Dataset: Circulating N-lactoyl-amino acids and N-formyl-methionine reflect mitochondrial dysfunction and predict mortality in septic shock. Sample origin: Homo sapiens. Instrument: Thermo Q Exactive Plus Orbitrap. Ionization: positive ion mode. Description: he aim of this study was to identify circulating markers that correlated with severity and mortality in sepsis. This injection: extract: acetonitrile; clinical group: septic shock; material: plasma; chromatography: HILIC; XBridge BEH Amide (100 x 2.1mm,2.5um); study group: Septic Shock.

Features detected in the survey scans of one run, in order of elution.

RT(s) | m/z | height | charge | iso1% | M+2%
352 | 333.139 | 4.4e5 | - | - | -
352 | 638.012 | 4.4e5 | - | - | -
352 | 978.004 | 3.5e5 | - | - | -
352 | 186.966 | 1.9e5 | - | - | -
352 | 966.022 | 1.5e5 | - | - | -
353 | 251.136 | 1.1e6 | - | - | -
353 | 207.014 | 9.8e5 | - | - | -
353 | 652.015 | 6.9e5 | - | - | -
353 | 540.991 | 6.4e5 | - | - | -
353 | 847.064 | 6.4e5 | - | - | -
353 | 826.481 | 6.2e5 | - | - | -
353 | 459.030 | 6.1e5 | - | - | -
353 | 715.456 | 6.0e5 | - | - | -
353 | 371.019 | 5.6e5 | - | - | -
353 | 529.010 | 5.0e5 | - | - | -
353 | 580.972 | 4.1e5 | - | - | -
353 | 929.066 | 3.7e5 | - | - | -
353 | 535.026 | 3.5e5 | - | - | -
353 | 603.034 | 3.5e5 | - | - | -
353 | 775.017 | 3.0e5 | - | - | -
353 | 552.971 | 2.8e5 | - | - | -
353 | 932.444 | 2.7e5 | - | - | -
353 | 679.514 | 2.6e5 | - | - | -
353 | 474.000 | 1.8e5 | - | - | -
353 | 253.974 | 1.3e5 | - | - | -
354 | 625.016 | 1.0e6 | - | - | -
354 | 765.061 | 9.9e5 | - | - | -
354 | 707.019 | 9.6e5 | - | - | -
354 | 543.013 | 8.8e5 | - | - | -
354 | 570.012 | 7.7e5 | - | - | -
354 | 611.013 | 5.3e5 | - | - | -
354 | 789.021 | 5.1e5 | - | - | -
354 | 523.097 | 4.5e5 | - | - | -
354 | 693.016 | 4.1e5 | - | - | -
354 | 593.972 | 4.1e5 | - | - | -
354 | 663.994 | 3.7e5 | - | - | -
354 | 745.998 | 3.6e5 | 1 | 71 | -
354 | 253.015 | 3.4e5 | - | - | -
354 | 511.970 | 3.3e5 | - | - | -
354 | 123.053 | 3.0e5 | - | - | -
354 | 359.091 | 2.9e5 | - | - | -
354 | 186.910 | 2.9e5 | - | - | -
354 | 101.071 | 2.5e5 | - | - | -
355 | 581.992 | 7.6e5 | - | - | -
355 | 622.995 | 3.9e5 | - | - | -
355 | 499.989 | 3.8e5 | - | - | -
355 | 269.048 | 2.9e5 | - | - | -
355 | 610.055 | 2.8e5 | - | - | -
355 | 135.003 | 2.8e5 | - | - | -
355 | 400.989 | 2.1e5 | - | - | -
355 | 797.961 | 1.9e5 | - | - | -
357 | 364.046 | 7.2e5 | - | - | -
357 | 104.980 | 4.1e5 | - | - | -
357 | 528.052 | 3.8e5 | - | - | -
357 | 446.049 | 3.7e5 | - | - | -
357 | 268.949 | 3.2e5 | - | - | -
357 | 304.026 | 2.5e5 | - | - | -
357 | 633.954 | 1.8e5 | - | - | -
357 | 192.074 | 1.3e5 | - | - | -
358 | 105.028 | 4.8e5 | - | - | -
358 | 105.004 | 4.3e5 | - | - | -
358 | 269.147 | 3.0e5 | - | - | -
358 | 268.853 | 2.9e5 | - | - | -
358 | 187.080 | 2.2e5 | - | - | -
358 | 541.951 | 2.0e5 | - | - | -
358 | 973.946 | 1.8e5 | - | - | -
359 | 235.027 | 1.0e6 | - | - | -
359 | 837.960 | 8.6e5 | - | - | -
359 | 109.060 | 8.3e5 | - | - | -
359 | 282.043 | 7.7e5 | - | - | -
359 | 232.016 | 6.4e5 | - | - | -
359 | 106.050 | 6.0e5 | - | - | -
359 | 110.071 | 5.9e5 | - | - | -
359 | 399.033 | 5.5e5 | - | - | -
359 | 396.022 | 4.7e5 | - | - | -
359 | 478.025 | 4.6e5 | - | - | -
359 | 257.009 | 4.6e5 | - | - | -
359 | 340.991 | 4.5e5 | - | - | -
359 | 481.035 | 4.0e5 | - | - | -
359 | 563.038 | 3.7e5 | - | - | -
359 | 253.999 | 3.2e5 | - | - | -
359 | 560.028 | 2.4e5 | - | - | -
359 | 688.958 | 2.0e5 | - | - | -
359 | 645.040 | 1.8e5 | - | - | -
359 | 534.975 | 1.3e5 | - | - | -
360 | 128.957 | 8.8e5 | - | - | -
360 | 423.033 | 5.3e5 | - | - | -
360 | 505.036 | 5.0e5 | - | - | -
360 | 587.039 | 4.7e5 | - | - | -
360 | 422.994 | 4.4e5 | - | - | -
360 | 364.991 | 2.9e5 | - | - | -
360 | 199.006 | 2.8e5 | - | - | -
360 | 337.981 | 2.7e5 | - | - | -
360 | 446.994 | 2.4e5 | - | - | -
360 | 192.999 | 1.8e5 | - | - | -
360 | 354.009 | 1.4e5 | - | - | -
361 | 168.099 | 9.9e5 | - | - | -
361 | 250.102 | 6.6e5 | - | - | -
361 | 104.981 | 4.4e5 | - | - | -
361 | 281.009 | 3.7e5 | - | - | -
361 | 414.108 | 2.9e5 | - | - | -
361 | 281.994 | 2.8e5 | - | - | -
361 | 109.026 | 1.9e5 | - | - | -
362 | 283.027 | 8.5e5 | - | - | -
362 | 239.014 | 5.0e5 | - | - | -
362 | 365.031 | 4.2e5 | - | - | -
362 | 178.009 | 3.7e5 | - | - | -
362 | 199.990 | 3.3e5 | - | - | -
362 | 447.034 | 2.5e5 | - | - | -
362 | 321.016 | 2.2e5 | - | - | -
362 | 985.426 | 1.2e5 | - | - | -
365 | 698.417 | 3.8e5 | - | - | -
365 | 844.880 | 3.2e5 | - | - | -
365 | 294.938 | 3.0e5 | - | - | -
365 | 803.878 | 2.4e5 | - | - | -
365 | 833.899 | 2.0e5 | - | - | -
365 | 377.945 | 1.2e5 | - | - | -
366 | 438.916 | 8.2e5 | - | - | -
366 | 176.103 | 5.6e5 | - | - | -
366 | 302.070 | 4.9e5 | - | - | -
366 | 873.900 | 4.8e5 | - | - | -
366 | 192.024 | 4.3e5 | - | - | -
366 | 214.006 | 4.3e5 | - | - | -
366 | 545.889 | 4.1e5 | - | - | -
366 | 563.431 | 4.0e5 | - | - | -
366 | 721.875 | 2.8e5 | - | - | -
366 | 938.862 | 2.8e5 | - | - | -
366 | 446.846 | 2.4e5 | - | - | -
366 | 575.412 | 2.4e5 | - | - | -
366 | 557.870 | 2.2e5 | - | - | -
366 | 548.078 | 2.1e5 | - | - | -
366 | 481.915 | 1.8e5 | - | - | -
366 | 106.971 | 1.6e5 | - | - | -
366 | 74.060 | 1.4e5 | - | - | -
366 | 669.395 | 1.3e5 | - | - | -
366 | 170.092 | 1.0e5 | - | - | -
367 | 574.910 | 8.4e5 | - | - | -
367 | 130.958 | 8.3e5 | - | - | -
367 | 384.072 | 5.3e5 | - | - | -
367 | 709.894 | 4.7e5 | - | - | -
367 | 104.999 | 4.2e5 | - | - | -
367 | 128.960 | 3.9e5 | - | - | -
367 | 885.881 | 3.5e5 | - | - | -
367 | 598.871 | 3.4e5 | - | - | -
367 | 856.861 | 2.6e5 | - | - | -
367 | 128.945 | 2.3e5 | - | - | -
367 | 706.933 | 2.1e5 | - | - | -
367 | 187.012 | 2.0e5 | - | - | -
367 | 475.867 | 1.8e5 | - | - | -
367 | 128.963 | 1.8e5 | - | - | -
367 | 466.076 | 1.8e5 | - | - | -
367 | 544.881 | 1.6e5 | - | - | -
367 | 626.883 | 1.3e5 | - | - | -
367 | 83.060 | 1.3e5 | - | - | -
368 | 492.907 | 8.4e5 | - | - | -
368 | 182.115 | 4.2e5 | - | - | -
368 | 105.005 | 3.6e5 | - | - | -
368 | 639.873 | 3.3e5 | - | - | -
368 | 692.855 | 2.9e5 | - | - | -
368 | 680.874 | 2.6e5 | - | - | -
368 | 897.862 | 2.5e5 | - | - | -
368 | 762.877 | 2.4e5 | - | - | -
368 | 751.398 | 2.4e5 | - | - | -
368 | 610.852 | 2.1e5 | - | - | -
368 | 308.990 | 2.0e5 | - | - | -
368 | 788.934 | 1.8e5 | - | - | -
368 | 710.396 | 1.6e5 | - | - | -
368 | 894.897 | 1.4e5 | - | - | -
369 | 832.899 | 1.1e6 | - | - | -
369 | 738.916 | 9.5e5 | - | - | -
369 | 656.913 | 8.7e5 | - | - | -
369 | 586.891 | 7.9e5 | - | - | -
369 | 520.919 | 6.8e5 | - | - | -
369 | 914.903 | 5.6e5 | - | - | -
369 | 686.435 | 5.2e5 | - | - | -
369 | 627.891 | 4.8e5 | - | - | -
369 | 460.924 | 4.8e5 | - | - | -
369 | 104.980 | 4.4e5 | - | - | -
369 | 481.930 | 4.0e5 | - | - | -
369 | 564.908 | 3.8e5 | - | - | -
369 | 439.925 | 3.6e5 | - | - | -
369 | 78.106 | 3.1e5 | - | - | -
369 | 624.929 | 2.8e5 | - | - | -
369 | 780.419 | 2.6e5 | 2 | 73 | -
369 | 169.980 | 2.4e5 | - | - | -
369 | 774.857 | 2.4e5 | - | - | -
369 | 868.956 | 2.3e5 | - | - | -
369 | 956.404 | 2.3e5 | - | - | -
369 | 268.961 | 2.2e5 | - | - | -
369 | 792.400 | 2.2e5 | - | - | -
369 | 973.947 | 1.9e5 | - | - | -
369 | 648.891 | 1.7e5 | - | - | -
369 | 469.935 | 1.7e5 | - | - | -
369 | 681.940 | 1.5e5 | - | - | -
369 | 80.948 | 1.5e5 | - | - | -
370 | 270.977 | 9.1e5 | - | - | -
370 | 704.953 | 8.7e5 | 1 | 19 | -
370 | 779.917 | 6.6e5 | 1 | 28 | -
370 | 592.452 | 6.6e5 | - | - | -
370 | 902.922 | 6.1e5 | - | - | -
